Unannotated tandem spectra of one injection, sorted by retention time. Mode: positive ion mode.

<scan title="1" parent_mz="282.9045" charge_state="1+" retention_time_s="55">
<mass_to_charge>68.881 68.889 68.899 68.906 68.923 70.921 127.957 127.962 127.971 127.998 128.045 128.086 143.024 180.895 185.068 191.133 191.150 191.187 191.203 191.221 199.827 207.796 214.840 262.995</mass_to_charge>
<relInt>6 6 5 6 4 5 5 5 4 8 5 5 9 23 5 6 5 8 5 4 5 4 100 6</relInt>
</scan>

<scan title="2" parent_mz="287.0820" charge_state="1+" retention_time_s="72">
<mass_to_charge>68.885 127.918 127.951 127.959 127.990 128.058 143.032 177.068 191.078 191.100 191.120 191.151 191.180 191.195 191.243 199.829 207.792 262.988</mass_to_charge>
<relInt>4 4 5 5 5 4 4 100 5 5 6 7 5 5 7 4 6 5</relInt>
</scan>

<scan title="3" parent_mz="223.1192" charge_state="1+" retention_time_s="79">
<mass_to_charge>122.027 177.999 195.026</mass_to_charge>
<relInt>15 63 100</relInt>
</scan>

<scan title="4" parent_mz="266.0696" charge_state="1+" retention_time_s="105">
<mass_to_charge>68.881 68.889 68.898 68.931 126.022 127.929 127.943 127.958 128.004 128.026 143.035 191.110 191.193 191.208 191.772 199.825 207.804 220.064 248.059 263.005</mass_to_charge>
<relInt>5 5 5 4 5 5 5 5 5 6 6 6 7 5 5 5 4 5 100 5</relInt>
</scan>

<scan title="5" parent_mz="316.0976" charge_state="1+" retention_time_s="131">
<mass_to_charge>127.914 127.936 143.031 191.064 191.113 191.135 191.232 203.048 213.069 262.982</mass_to_charge>
<relInt>5 4 7 5 4 6 4 100 19 6</relInt>
</scan>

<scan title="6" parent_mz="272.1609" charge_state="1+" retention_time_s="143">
<mass_to_charge>68.884 68.917 127.920 127.939 127.948 127.963 127.979 127.990 143.024 191.043 191.065 191.075 191.117 191.149 191.179 191.214 227.103 262.985</mass_to_charge>
<relInt>6 5 5 4 8 5 4 5 9 4 6 5 5 9 4 4 100 5</relInt>
</scan>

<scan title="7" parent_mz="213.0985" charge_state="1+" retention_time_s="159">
<mass_to_charge>127.916 127.991 143.027 185.103 191.059 191.108 191.162</mass_to_charge>
<relInt>15 15 18 100 14 16 17</relInt>
</scan>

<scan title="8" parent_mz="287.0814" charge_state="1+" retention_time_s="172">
<mass_to_charge>68.886 68.888 68.905 70.921 127.923 127.934 127.945 127.963 128.017 128.062 143.027 177.068 191.104 191.120 191.142 191.200 191.219 191.239 207.790 262.984</mass_to_charge>
<relInt>5 5 6 5 5 5 5 5 5 4 8 100 5 5 7 5 5 7 6 6</relInt>
</scan>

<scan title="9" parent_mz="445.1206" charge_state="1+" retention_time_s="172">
<mass_to_charge>127.926 127.942 127.962 128.011 128.021 128.035 128.046 128.057 143.028 191.101 191.145 191.177 191.193 191.222 191.239 199.822 207.788 262.984 263.109 278.941 316.063 341.018 341.178 341.217 341.286 359.034 369.064 384.428 429.089</mass_to_charge>
<relInt>4 6 8 5 8 4 5 5 10 11 9 5 8 7 13 5 9 8 4 5 4 7 27 7 6 5 4 4 100</relInt>
</scan>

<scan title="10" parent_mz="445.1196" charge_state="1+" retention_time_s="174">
<mass_to_charge>127.950 127.960 127.970 128.004 128.022 128.035 128.070 128.103 128.112 143.023 173.148 191.108 191.132 191.162 191.211 191.233 199.827 207.799 222.275 228.167 262.994 269.115 316.078 341.016 341.151 341.203 353.140 359.033 368.844 392.110 429.089</mass_to_charge>
<relInt>7 5 10 6 6 5 7 5 4 10 4 7 9 5 11 8 7 9 4 4 10 4 6 8 5 31 5 7 4 5 100</relInt>
</scan>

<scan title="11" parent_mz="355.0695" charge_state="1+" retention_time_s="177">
<mass_to_charge>127.957 127.998 128.007 128.028 128.039 128.049 128.062 143.020 143.032 191.123 191.183 191.199 191.769 197.067 199.829 207.792 262.987 267.000 268.978 283.685 283.779 285.009 309.087 316.167 341.223 353.032</mass_to_charge>
<relInt>20 24 14 14 9 9 10 13 20 18 9 27 9 60 15 14 17 39 12 43 10 100 13 11 60 10</relInt>
</scan>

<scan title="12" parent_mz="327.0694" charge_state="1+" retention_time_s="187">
<mass_to_charge>94.965 110.965 117.869 127.929 127.940 127.949 127.970 128.024 128.052 128.068 128.093 128.113 143.036 151.036 173.074 174.992 191.091 191.112 191.132 191.153 191.209 191.228 191.770 199.021 199.825 207.783 251.001 260.273 262.976 279.198 307.683 315.957 316.070 316.196 321.176</mass_to_charge>
<relInt>7 5 4 7 7 10 13 12 7 8 6 6 13 100 5 9 6 9 11 13 9 11 11 30 7 12 29 5 11 6 8 7 7 5 5</relInt>
</scan>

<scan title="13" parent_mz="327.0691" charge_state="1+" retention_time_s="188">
<mass_to_charge>127.916 127.926 127.939 127.959 127.967 128.008 128.018 128.032 128.105 143.035 151.037 156.982 170.989 186.898 191.072 191.093 191.113 191.149 191.163 191.194 191.222 191.244 191.768 199.021 199.824 207.787 251.001 262.983 279.749 281.874 316.051 316.177 316.338</mass_to_charge>
<relInt>6 7 6 5 13 7 6 6 6 10 100 5 5 4 5 6 9 13 5 11 9 8 11 26 5 8 21 11 4 4 6 5 5</relInt>
</scan>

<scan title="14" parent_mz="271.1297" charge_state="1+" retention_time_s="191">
<mass_to_charge>68.886 68.892 68.895 68.903 68.908 68.919 68.929 127.925 127.935 127.942 127.966 127.977 127.998 128.010 128.029 128.059 128.075 128.085 133.996 143.036 184.109 191.090 191.107 191.123 191.146 191.170 191.200 191.213 191.224 191.241 191.769 207.796 226.118 230.114 254.113 262.992</mass_to_charge>
<relInt>9 12 9 7 7 8 7 8 13 9 11 11 6 11 9 8 9 7 7 15 13 7 9 7 12 9 7 7 10 6 14 12 49 7 100 12</relInt>
</scan>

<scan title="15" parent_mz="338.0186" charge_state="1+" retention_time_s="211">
<mass_to_charge>127.890 127.906 127.917 127.930 127.949 127.979 127.990 128.000 128.026 128.046 128.067 128.086 143.030 143.041 156.976 190.914 190.933 190.992 191.044 191.060 191.079 191.106 191.118 191.175 191.195 191.236 199.826 207.789 236.893 262.981 296.992 315.002 315.810 315.863 316.017 316.136</mass_to_charge>
<relInt>5 7 8 8 10 5 6 5 5 7 5 5 11 6 6 8 8 47 10 14 13 6 9 12 9 9 8 6 4 8 100 19 4 5 7 7</relInt>
</scan>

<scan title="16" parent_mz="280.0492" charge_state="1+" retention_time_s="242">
<mass_to_charge>68.879 68.895 80.057 94.961 114.106 127.845 127.855 127.864 127.878 127.888 127.907 127.918 127.964 127.982 128.009 143.030 157.185 167.037 190.935 190.952 190.973 191.014 191.049 191.067 191.085 191.107 191.127 191.145 191.169 191.179 191.204 200.092 207.798 233.980 262.074 262.993</mass_to_charge>
<relInt>9 6 5 9 5 9 9 6 13 10 8 15 7 9 10 17 5 6 11 8 13 10 18 10 9 7 13 11 8 6 15 100 10 5 9 11</relInt>
</scan>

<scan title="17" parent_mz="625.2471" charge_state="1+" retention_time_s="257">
<mass_to_charge>190.971 191.044 191.103 191.141 191.169 191.768 199.822 262.991 287.163 341.179 449.215 467.471 467.534 474.942 572.133</mass_to_charge>
<relInt>5 5 13 4 4 6 4 5 7 18 100 5 10 6 10</relInt>
</scan>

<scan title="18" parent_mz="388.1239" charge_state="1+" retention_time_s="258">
<mass_to_charge>127.846 127.868 127.875 127.910 127.930 143.035 177.055 190.956 190.972 191.010 191.052 191.073 191.111 191.161 191.240 191.771 195.065 199.821 207.795 262.989 315.800 341.089 341.186 341.219 341.251</mass_to_charge>
<relInt>7 5 6 7 4 8 29 6 8 5 7 5 6 6 4 6 100 6 4 5 4 5 11 14 7</relInt>
</scan>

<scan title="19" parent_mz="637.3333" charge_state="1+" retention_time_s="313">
<mass_to_charge>341.251 379.274 397.285 443.290 461.301 467.527 572.130 573.317 591.328 619.329</mass_to_charge>
<relInt>10 8 31 100 6 7 7 7 47 4</relInt>
</scan>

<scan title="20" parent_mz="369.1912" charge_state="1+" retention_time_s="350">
<mass_to_charge>94.963 127.856 127.866 127.878 127.899 127.912 127.924 127.955 128.000 128.022 130.134 143.032 143.042 175.148 176.071 190.980 191.003 191.052 191.107 191.126 191.148 191.171 191.228 191.782 199.825 207.103 207.793 239.165 262.989 315.909 341.173 341.194 341.233 341.343 348.926 353.198</mass_to_charge>
<relInt>8 16 14 13 16 10 9 19 9 10 8 16 10 33 100 12 17 22 11 11 15 16 10 9 11 8 13 8 19 8 9 8 59 11 9 11</relInt>
</scan>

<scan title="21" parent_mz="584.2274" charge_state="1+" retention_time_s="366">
<mass_to_charge>202.159 211.123 237.196 241.101 283.685 326.222 330.028 341.264 348.038 357.163 375.173 392.200 408.195 434.211 467.508 566.218</mass_to_charge>
<relInt>6 5 17 45 4 12 4 6 5 5 5 100 26 20 4 4</relInt>
</scan>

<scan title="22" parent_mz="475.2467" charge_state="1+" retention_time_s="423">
<mass_to_charge>127.918 127.942 127.958 128.060 143.035 151.112 164.037 169.122 191.025 191.046 191.082 191.120 191.178 191.770 199.818 253.144 262.970 298.201 307.686 314.233 341.187 346.204 467.501</mass_to_charge>
<relInt>5 5 4 5 6 5 11 8 5 5 6 7 5 4 5 100 6 42 4 14 19 10 13</relInt>
</scan>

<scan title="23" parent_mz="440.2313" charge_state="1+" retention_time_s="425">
<mass_to_charge>127.860 127.873 127.882 127.900 127.914 127.945 127.957 128.006 128.049 143.035 190.992 191.011 191.028 191.047 191.069 191.089 191.108 191.128 191.146 191.161 191.180 191.197 191.236 191.770 199.820 207.783 246.127 262.977 264.136 307.686 341.105 341.211 341.317 353.210 360.275 405.164</mass_to_charge>
<relInt>6 9 8 10 8 5 10 6 5 12 6 10 6 7 7 6 8 8 8 8 8 6 8 12 7 6 5 9 100 5 7 31 5 5 7 5</relInt>
</scan>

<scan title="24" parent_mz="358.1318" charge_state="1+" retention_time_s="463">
<mass_to_charge>127.896 127.919 127.936 127.953 127.961 127.972 127.980 128.022 143.017 173.051 191.011 191.036 191.056 191.078 191.135 191.151 191.193 207.789 262.983 278.175 283.685 315.950 341.194 341.253 348.954 353.164</mass_to_charge>
<relInt>6 7 4 4 5 7 4 4 8 11 4 8 5 8 7 4 8 6 8 100 16 6 6 24 5 14</relInt>
</scan>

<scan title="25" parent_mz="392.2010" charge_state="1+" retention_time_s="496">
<mass_to_charge>127.913 127.925 127.944 127.953 127.961 127.972 127.984 128.030 128.057 128.073 143.026 156.011 191.079 191.099 191.148 191.224 191.246 199.821 200.145 202.159 207.790 221.069 241.101 249.759 262.982 307.665 315.963 315.973 316.120 316.168 335.208 341.258 341.361 350.926 357.164 375.172</mass_to_charge>
<relInt>11 9 8 10 6 9 8 11 5 6 12 41 10 6 13 7 11 8 5 6 10 5 100 5 13 6 6 6 6 6 5 34 5 5 12 7</relInt>
</scan>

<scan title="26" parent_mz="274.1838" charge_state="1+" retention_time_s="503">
<mass_to_charge>68.883 68.888 68.892 68.895 68.904 68.912 68.920 68.937 127.952 127.964 127.978 127.989 128.002 128.011 128.030 128.042 128.082 143.020 161.131 177.053 179.143 189.056 191.111 191.139 191.185 191.206 191.217 191.246 207.797 257.157 262.991</mass_to_charge>
<relInt>7 9 9 7 8 4 6 4 7 5 5 7 6 7 7 8 6 6 4 4 11 7 7 8 9 7 9 5 6 100 10</relInt>
</scan>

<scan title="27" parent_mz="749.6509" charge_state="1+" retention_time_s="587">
<mass_to_charge>199.820 207.800 229.848 262.996 279.225 281.964 307.670 316.021 316.121 341.271 341.380 343.821 348.932 353.194 375.330 467.546 474.928 478.929 571.932 572.029 572.116 619.633 619.706 620.086 673.266 683.892</mass_to_charge>
<relInt>12 11 6 13 8 6 8 8 13 49 9 6 9 10 100 34 15 8 9 8 30 7 6 6 35 9</relInt>
</scan>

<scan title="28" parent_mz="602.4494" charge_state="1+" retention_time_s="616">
<mass_to_charge>173.069 191.145 191.161 191.175 191.191 199.820 207.794 211.064 244.836 262.267 262.988 263.013 279.265 292.825 315.334 315.979 316.140 316.194 316.256 316.314 327.686 341.173 341.289 341.320 341.358 348.908 366.418 427.514 467.468 467.535 474.896 535.950 572.112 585.421</mass_to_charge>
<relInt>5 10 8 8 12 8 7 5 7 6 9 5 6 5 4 7 8 4 6 6 4 6 20 28 9 8 5 5 5 26 10 5 22 100</relInt>
</scan>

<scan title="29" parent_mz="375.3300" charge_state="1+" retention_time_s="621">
<mass_to_charge>94.960 127.983 127.994 128.004 128.011 128.038 128.050 128.076 128.097 128.105 143.027 167.934 190.948 190.967 190.983 191.005 191.093 191.166 191.185 191.213 199.823 207.783 211.206 262.986 263.036 281.737 313.238 316.154 316.275 316.338 341.334 341.373 348.924</mass_to_charge>
<relInt>5 7 13 5 6 7 9 8 5 4 10 4 6 13 16 16 6 7 12 8 7 5 21 5 4 5 100 6 4 7 30 7 6</relInt>
</scan>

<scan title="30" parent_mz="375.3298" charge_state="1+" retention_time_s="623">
<mass_to_charge>113.015 123.956 127.930 127.954 127.970 127.980 127.992 128.005 128.037 128.062 128.093 143.019 170.965 191.131 191.164 191.193 191.241 207.783 210.068 211.205 237.252 262.975 279.839 309.971 313.237 315.933 315.975 316.132 341.249 341.313 341.375 352.994 353.170</mass_to_charge>
<relInt>4 4 6 5 9 10 5 6 8 6 6 8 4 4 12 9 9 8 5 28 4 11 4 5 100 5 5 4 6 31 5 4 6</relInt>
</scan>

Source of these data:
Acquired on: LTQ Orbitrap
Method: positive ionization, DDA, LTQ Orbitrap
Run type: pooled QC
Title: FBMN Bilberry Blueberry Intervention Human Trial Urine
